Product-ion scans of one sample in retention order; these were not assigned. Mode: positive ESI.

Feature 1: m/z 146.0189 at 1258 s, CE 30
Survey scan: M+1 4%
56.0502 <371>
57.0342 <1000>
60.8965 <281>
86.0408 <369>
86.0605 <372>

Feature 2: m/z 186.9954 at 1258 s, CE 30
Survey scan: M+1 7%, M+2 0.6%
104.9928 <1000>

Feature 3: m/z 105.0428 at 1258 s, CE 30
59.0691 <707>
103.0544 <1000>

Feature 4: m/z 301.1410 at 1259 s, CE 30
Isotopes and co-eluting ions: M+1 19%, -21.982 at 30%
65.9309 <54>
70.0359 <56>
129.1644 <60>
136.9404 <308>
255.8387 <79>
256.8717 <57>
267.8226 <66>
273.8206 <69>
277.8230 <57>
283.2816 <127>
301.1413 <1000>

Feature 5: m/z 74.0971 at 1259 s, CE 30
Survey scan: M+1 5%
56.0502 <172>
57.0342 <87>
57.0455 <28>
74.0971 <1000>

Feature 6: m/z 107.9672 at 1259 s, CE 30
56.9798 <202>
80.0501 <738>
81.0453 <1000>

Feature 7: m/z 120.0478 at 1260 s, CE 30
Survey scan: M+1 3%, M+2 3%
78.0012 <18>
78.9851 <8>
96.0117 <292>
96.9956 <44>
100.0217 <17>
102.0374 <43>
120.0479 <1000>

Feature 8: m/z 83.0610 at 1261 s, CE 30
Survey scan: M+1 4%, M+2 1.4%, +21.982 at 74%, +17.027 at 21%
55.0550 <6>
56.0502 <49>
83.0610 <1000>

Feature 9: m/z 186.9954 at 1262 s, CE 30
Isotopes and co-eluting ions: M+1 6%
104.9928 <1000>

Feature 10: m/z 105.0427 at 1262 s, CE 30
55.2758 <943>
56.9807 <972>
93.6198 <1000>

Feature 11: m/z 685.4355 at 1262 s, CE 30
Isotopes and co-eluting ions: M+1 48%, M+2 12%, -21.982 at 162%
670.4127 <9>
685.4360 <1000>

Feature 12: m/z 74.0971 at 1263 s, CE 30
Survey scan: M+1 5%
56.0503 <154>
57.0343 <78>
57.0455 <29>
70.0658 <6>
74.0972 <1000>

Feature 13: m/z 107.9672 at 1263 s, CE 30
53.0394 <570>
61.9899 <311>
80.0502 <783>
81.0455 <1000>

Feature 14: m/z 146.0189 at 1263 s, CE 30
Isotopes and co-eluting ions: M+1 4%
56.0504 <548>
57.0343 <1000>
128.0706 <512>

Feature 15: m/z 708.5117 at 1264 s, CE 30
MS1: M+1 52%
439.2031 <170>
495.2661 <1000>
551.3287 <446>
607.3917 <84>

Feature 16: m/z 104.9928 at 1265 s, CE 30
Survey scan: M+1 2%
51.2030 <934>
74.4118 <853>
85.8935 <1000>

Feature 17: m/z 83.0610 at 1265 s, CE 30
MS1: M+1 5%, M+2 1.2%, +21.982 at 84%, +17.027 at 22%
55.0550 <6>
56.0502 <51>
83.0610 <1000>

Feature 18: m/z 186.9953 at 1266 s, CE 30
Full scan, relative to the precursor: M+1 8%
104.9928 <1000>

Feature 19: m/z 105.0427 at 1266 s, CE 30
58.0054 <779>
60.0814 <1000>

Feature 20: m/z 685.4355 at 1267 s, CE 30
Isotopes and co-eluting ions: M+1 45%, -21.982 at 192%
670.4128 <5>
685.4357 <1000>

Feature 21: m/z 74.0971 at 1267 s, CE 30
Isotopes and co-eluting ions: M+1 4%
56.0502 <136>
57.0342 <69>
57.0454 <28>
70.0658 <5>
74.0971 <1000>

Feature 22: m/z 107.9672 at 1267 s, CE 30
53.9747 <386>
72.0882 <280>
81.0453 <1000>
96.0579 <287>

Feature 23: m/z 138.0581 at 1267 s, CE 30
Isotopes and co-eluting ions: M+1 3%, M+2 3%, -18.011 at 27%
78.9853 <94>
96.0117 <84>
96.9956 <344>
120.0114 <81>
120.0478 <1000>
121.1014 <35>
138.0551 <40>

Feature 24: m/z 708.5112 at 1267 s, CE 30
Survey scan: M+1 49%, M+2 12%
439.2035 <191>
495.2662 <1000>
551.3287 <453>
607.3911 <96>

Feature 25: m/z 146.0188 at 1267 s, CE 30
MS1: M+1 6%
57.0343 <1000>
60.9417 <361>
126.8399 <387>
128.0709 <510>

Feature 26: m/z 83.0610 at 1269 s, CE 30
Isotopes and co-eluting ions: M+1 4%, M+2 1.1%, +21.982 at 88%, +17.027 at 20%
56.0502 <48>
83.0610 <1000>

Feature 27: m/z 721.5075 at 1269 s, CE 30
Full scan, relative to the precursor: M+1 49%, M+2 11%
59.0612 <1000>
508.2696 <32>
564.3318 <31>

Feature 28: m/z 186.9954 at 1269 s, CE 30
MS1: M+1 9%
104.9927 <1000>

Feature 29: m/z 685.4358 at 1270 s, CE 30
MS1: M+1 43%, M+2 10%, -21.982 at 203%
670.4143 <6>
685.4357 <1000>

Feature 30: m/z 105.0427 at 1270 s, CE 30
54.8950 <815>
68.0852 <1000>
75.0748 <884>
76.9449 <875>

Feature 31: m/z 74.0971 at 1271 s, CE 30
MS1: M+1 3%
56.0502 <172>
57.0342 <87>
57.0455 <42>
70.0659 <9>
74.0971 <1000>

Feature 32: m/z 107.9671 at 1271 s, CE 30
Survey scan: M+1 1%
55.8970 <288>
80.0501 <414>
81.0454 <1000>
99.9486 <300>

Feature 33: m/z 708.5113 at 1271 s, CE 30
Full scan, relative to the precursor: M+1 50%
439.2032 <175>
495.2661 <1000>
551.3287 <450>
607.3911 <86>

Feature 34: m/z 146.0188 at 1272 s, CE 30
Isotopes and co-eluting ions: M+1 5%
57.0342 <1000>
60.0345 <370>
66.9287 <408>
88.0943 <370>
125.9383 <376>
135.8905 <344>

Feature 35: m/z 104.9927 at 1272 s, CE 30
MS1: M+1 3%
50.2940 <827>
50.7635 <855>
53.2008 <935>
62.1836 <859>
64.4128 <779>
64.5743 <854>
76.7236 <842>
79.0547 <1000>

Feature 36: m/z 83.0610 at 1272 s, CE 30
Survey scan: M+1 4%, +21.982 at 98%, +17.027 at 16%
55.0550 <5>
56.0502 <46>
83.0610 <1000>

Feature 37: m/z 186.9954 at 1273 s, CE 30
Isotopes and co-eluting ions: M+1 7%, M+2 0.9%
104.9928 <1000>

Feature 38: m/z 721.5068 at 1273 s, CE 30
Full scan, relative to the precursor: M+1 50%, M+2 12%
59.0611 <1000>
508.2695 <28>
564.3312 <29>

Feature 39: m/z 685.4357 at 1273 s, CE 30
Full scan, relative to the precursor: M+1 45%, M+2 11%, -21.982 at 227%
670.4121 <5>
685.4359 <1000>

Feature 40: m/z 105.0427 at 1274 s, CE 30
52.0388 <866>
67.9927 <892>
85.8921 <1000>

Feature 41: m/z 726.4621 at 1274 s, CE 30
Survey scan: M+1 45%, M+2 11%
59.0650 <28>
117.9300 <27>
119.0859 <65>
176.9987 <27>
300.0612 <39>
342.8504 <27>
353.3757 <25>
685.4360 <1000>
726.4608 <37>

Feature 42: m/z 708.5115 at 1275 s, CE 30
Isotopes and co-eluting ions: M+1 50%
439.2034 <183>
495.2663 <1000>
551.3289 <443>
607.3915 <85>

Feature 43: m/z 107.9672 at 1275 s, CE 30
66.9125 <329>
80.0502 <562>
81.0454 <1000>

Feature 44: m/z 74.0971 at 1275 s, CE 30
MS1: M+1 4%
56.0502 <182>
57.0342 <103>
57.0455 <53>
70.0658 <9>
74.0971 <1000>

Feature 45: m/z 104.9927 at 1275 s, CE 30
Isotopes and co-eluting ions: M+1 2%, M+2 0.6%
74.0965 <1000>
84.9277 <973>

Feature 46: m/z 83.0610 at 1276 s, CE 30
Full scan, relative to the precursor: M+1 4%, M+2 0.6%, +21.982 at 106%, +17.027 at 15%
56.0502 <53>
83.0610 <1000>

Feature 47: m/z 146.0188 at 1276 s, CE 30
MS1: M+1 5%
56.0503 <522>
57.0342 <1000>
62.0256 <693>
78.0197 <586>
121.1216 <565>
129.0598 <550>

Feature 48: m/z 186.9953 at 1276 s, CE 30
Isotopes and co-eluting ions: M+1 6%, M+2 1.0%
104.9928 <1000>

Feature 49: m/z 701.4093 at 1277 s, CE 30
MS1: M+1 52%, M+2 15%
53.9143 <264>
69.9865 <254>
78.8925 <254>
290.9595 <304>
300.0936 <537>
388.4530 <279>
424.9840 <301>
701.4166 <1000>

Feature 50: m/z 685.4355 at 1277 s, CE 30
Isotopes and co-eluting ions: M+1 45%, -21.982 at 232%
685.4359 <1000>

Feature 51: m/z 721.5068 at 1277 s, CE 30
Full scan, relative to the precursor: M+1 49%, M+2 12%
59.0612 <1000>
508.2699 <26>
564.3318 <27>

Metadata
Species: Mus musculus
MS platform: Thermo Q Exactive HF-X Orbitrap
Sample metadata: genotype: wild type; method: HILIC positive mode; treatment: fed (control); material: Liver; extract: acetonitrile/methanol/water 4/4/2; chromatography: HILIC; Merck ZIC-HILIC (2.1x100 mm, 3.5 μm)
Data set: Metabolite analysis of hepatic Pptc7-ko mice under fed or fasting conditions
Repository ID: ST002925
